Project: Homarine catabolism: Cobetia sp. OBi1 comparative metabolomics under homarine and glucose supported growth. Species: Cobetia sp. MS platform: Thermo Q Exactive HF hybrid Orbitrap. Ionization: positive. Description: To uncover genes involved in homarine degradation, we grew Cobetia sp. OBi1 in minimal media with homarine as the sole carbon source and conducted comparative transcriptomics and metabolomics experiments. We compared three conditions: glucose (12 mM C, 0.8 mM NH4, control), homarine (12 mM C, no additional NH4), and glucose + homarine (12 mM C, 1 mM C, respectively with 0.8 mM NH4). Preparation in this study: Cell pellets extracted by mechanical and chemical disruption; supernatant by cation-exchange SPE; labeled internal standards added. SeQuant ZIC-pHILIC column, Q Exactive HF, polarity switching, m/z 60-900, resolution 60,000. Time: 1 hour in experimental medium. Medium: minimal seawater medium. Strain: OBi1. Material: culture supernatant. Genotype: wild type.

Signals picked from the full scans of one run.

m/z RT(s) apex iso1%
236.074 218 2.2e4 -
171.138 218 1.9e4 -
214.984 218 1.6e4 -
286.213 219 3.1e4 -
111.081 219 2.2e4 -
243.055 219 2.1e4 -
215.089 219 2.1e4 -
127.123 219 2.1e4 -
155.107 219 1.9e4 -
241.004 219 1.9e4 -
264.160 219 1.8e4 -
67.030 219 1.8e4 -
262.144 219 1.7e4 -
272.259 220 2.2e4 -
273.127 220 2.1e4 -
144.066 220 2.0e4 -
272.970 221 1.2e5 -
227.212 221 3.6e4 -
219.171 221 2.4e4 -
288.944 221 2.2e4 -
438.380 221 1.7e4 -
68.050 222 2.3e4 -
117.066 222 2.3e4 -
284.295 222 1.9e4 -
147.081 222 1.7e4 -
227.881 223 2.6e4 -
359.205 223 2.1e4 -
129.077 223 2.1e4 -
170.027 223 1.7e4 -
216.096 223 1.6e4 -
316.285 224 2.5e4 -
165.139 224 2.2e4 -
111.045 226 3.4e4 -
399.972 226 3.1e4 -
208.170 226 3.0e4 -
391.961 226 2.6e4 -
67.030 226 2.1e4 -
211.170 226 1.9e4 -
122.072 227 8.4e4 -
136.087 227 6.3e4 -
